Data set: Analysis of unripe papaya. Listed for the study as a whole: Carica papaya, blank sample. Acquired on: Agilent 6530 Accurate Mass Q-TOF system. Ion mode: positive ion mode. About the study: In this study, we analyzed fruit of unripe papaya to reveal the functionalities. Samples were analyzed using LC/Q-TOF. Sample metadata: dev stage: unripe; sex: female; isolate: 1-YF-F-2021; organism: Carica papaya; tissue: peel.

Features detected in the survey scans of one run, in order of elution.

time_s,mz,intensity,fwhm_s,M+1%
947,254.174,1.7e3,6,-
949,182.980,1.9e3,24,-
950,254.177,1.3e3,2,-
950,418.243,1.4e3,7,-
951,111.984,1.7e3,12,-
952,668.303,2.1e3,3,-
953,103.956,1.4e3,35,-
954,520.238,1.4e3,4,-
957,130.967,1.6e3,16,-
957,109.943,1.3e3,4,-
958,112.958,1.6e3,29,-
958,172.972,1.5e3,7,-
959,126.965,1.2e3,4,-
959,113.962,1.5e3,4,-
959,131.930,1.3e3,16,-
960,142.962,1.3e3,11,-
961,186.958,1.5e3,3,-
961,344.134,1.3e3,3,-
962,420.258,2.8e3,4,-
962,130.966,1.6e3,12,-
963,87.925,1.8e3,66,-
964,99.926,1.2e3,23,-
967,77.501,1.4e3,2,-
967,186.957,1.5e3,5,-
967,172.974,1.3e3,5,-
968,374.217,1.5e3,6,-
969,111.984,1.4e3,22,-
970,131.930,1.2e3,4,-
971,182.982,1.8e3,6,-
972,116.977,1.2e3,10,-
972,182.979,2.0e3,22,-
973,113.964,1.9e3,34,-
973,130.968,1.6e3,5,-
973,223.152,1.4e3,3,-
974,112.956,1.3e3,5,-
975,130.966,1.5e3,15,-
977,220.168,1.3e3,5,-
978,694.140,1.3e3,16,-
979,186.958,1.3e3,9,-
979,126.964,1.3e3,4,-
980,246.177,2.9e3,4,-
982,113.962,1.6e3,2,-
982,116.977,1.4e3,26,-
982,157.966,2.1e3,25,-
984,193.143,2.3e3,9,-
984,288.144,1.3e3,2,-
985,121.140,1.4e3,2,-
985,182.980,1.7e3,4,-
986,117.936,1.2e3,13,-
986,388.253,1.8e3,5,-
988,186.956,1.2e3,6,-
988,112.959,1.2e3,4,-
989,150.045,1.3e3,19,-
992,103.956,1.6e3,59,-
992,147.044,1.6e3,4,-
992,142.962,1.3e3,10,-
994,113.963,1.8e3,30,-
994,446.201,2.1e3,5,-
995,182.980,1.8e3,16,-
995,186.959,1.3e3,4,-
995,175.017,1.2e3,12,-
996,117.935,1.4e3,29,-
997,245.185,1.9e3,5,-
997,418.134,1.8e3,5,-
997,130.967,1.8e3,25,-
998,59.050,1.6e3,40,-
999,109.944,1.4e3,51,-
1001,117.091,1.4e3,5,-
1001,112.958,1.2e3,6,-
1002,150.048,1.5e3,4,-
1002,193.143,3.1e3,30,-
1003,124.963,1.6e3,42,-
1003,98.963,1.7e3,4,-
1003,257.193,1.3e3,6,-
1005,116.976,1.4e3,48,-
1005,121.139,1.6e3,11,-
1005,117.092,1.3e3,13,-
1007,147.043,2.1e3,6,-
1007,182.979,1.5e3,3,-
1008,432.279,2.0e3,5,-
1009,329.214,1.2e3,5,-
1010,112.959,1.4e3,6,-
1010,186.959,1.2e3,1,-
1010,109.946,1.4e3,2,-
1011,99.926,1.4e3,32,-
1011,131.930,1.3e3,35,-
1011,130.968,1.5e3,9,-
1012,238.070,2.9e3,5,-
1013,182.980,1.8e3,5,-
1014,131.929,1.2e3,2,-
1018,182.978,1.9e3,6,-
1019,98.963,1.3e3,2,-
1020,177.054,1.6e3,4,-
1020,157.966,1.4e3,15,-
1021,506.258,1.7e3,5,-
1022,121.139,1.7e3,9,-
1022,445.182,1.5e3,5,-
1023,245.185,1.9e3,1,-
1023,117.935,1.4e3,24,-
1024,245.187,1.8e3,3,-
1024,194.084,1.5e3,3,-
1024,59.050,1.2e3,7,-
1024,150.045,1.6e3,21,-
1024,130.966,1.6e3,5,-
1025,111.984,1.5e3,60,-
1025,182.983,1.5e3,2,-
1026,193.143,1.4e3,6,-
1026,124.963,1.2e3,27,-
1027,128.951,2.4e3,80,-
1027,131.930,1.2e3,7,-
1029,476.305,1.6e3,4,-
1030,157.966,1.4e3,3,-
1031,175.976,2.0e3,53,-
1031,121.139,1.9e3,19,-
1031,182.980,2.1e3,19,-
1035,157.966,1.6e3,4,-
1035,465.102,3.1e3,5,-
1035,230.103,1.7e3,4,-
1035,419.255,1.4e3,5,-
1036,779.199,3.1e3,4,41
1036,795.173,1.3e3,3,-
1036,847.116,1.3e3,4,-
1037,811.135,2.0e3,5,-
1037,406.073,1.4e3,4,-
1039,157.966,1.3e3,23,-
1039,109.944,1.5e3,42,-
1039,238.178,1.4e3,7,-
1040,130.967,1.4e3,5,-
1040,122.054,2.8e3,22,-
1042,371.212,2.9e3,6,-
1042,371.713,1.5e3,4,-
1042,182.976,1.4e3,3,-
1043,112.957,1.3e3,11,-
1043,371.718,1.4e3,4,-
1044,492.350,2.2e3,8,-
1044,99.926,1.3e3,14,-
1046,255.181,1.2e3,3,-
1047,150.047,1.7e3,4,-
1048,255.186,1.6e3,2,-
1049,130.967,1.3e3,17,-
1051,124.962,1.3e3,16,-
1051,318.093,1.2e3,5,-
1053,182.979,1.6e3,14,-
1053,158.000,3.1e3,7,-
1054,252.086,2.4e3,4,-
1055,121.138,1.7e3,13,-
1058,237.674,1.6e3,6,-
1059,181.049,1.3e3,3,-
1060,473.336,1.9e3,7,-
1062,294.188,2.1e3,6,-
1062,182.980,1.5e3,4,-
1062,355.259,1.7e3,4,-
1062,493.361,1.5e3,5,-
1062,117.935,1.3e3,15,-
1062,124.963,1.2e3,7,-
1062,694.142,1.3e3,11,-
1064,493.363,1.4e3,5,-
1064,280.188,1.6e3,2,-
1064,267.183,3.0e3,3,-
1066,133.013,1.3e3,9,-
1066,131.930,1.6e3,11,-
1066,121.139,1.8e3,8,-
1066,182.980,1.7e3,8,-
1066,99.926,1.4e3,7,-
1067,408.302,1.6e3,3,-
1067,192.173,1.3e3,8,-
1067,256.190,2.8e3,9,-
1068,240.184,1.8e3,2,-
1068,237.169,1.7e3,3,-
1068,108.081,2.1e3,9,-
1068,110.097,1.5e3,10,-
1068,229.175,3.0e3,7,-
1068,380.279,2.3e3,7,-
1068,122.094,1.7e3,10,-
1068,478.361,2.6e3,6,-
1069,408.299,2.0e3,5,-
1069,210.180,1.4e3,4,-
1069,229.674,1.5e3,4,-
1069,124.112,2.4e3,6,-
1071,151.042,1.3e3,21,-
1071,157.965,1.3e3,12,-
1071,182.977,1.4e3,2,-
1074,408.303,1.3e3,8,-
1074,124.962,1.3e3,13,-
1075,175.974,1.9e3,2,-
1078,151.042,1.3e3,3,-
1079,374.147,1.4e3,2,-
1080,374.142,1.3e3,5,-
1081,59.050,1.4e3,5,-
1082,157.965,1.5e3,7,-
1082,182.979,1.8e3,11,-
1085,113.965,1.3e3,2,-
1086,182.981,1.5e3,4,-
1087,611.161,2.0e3,5,42
1088,130.967,1.3e3,9,-
1089,144.981,1.2e3,17,-
1089,99.927,1.2e3,11,-
1090,157.966,1.4e3,9,-
1091,694.142,1.3e3,11,-
1092,182.976,1.5e3,1,-
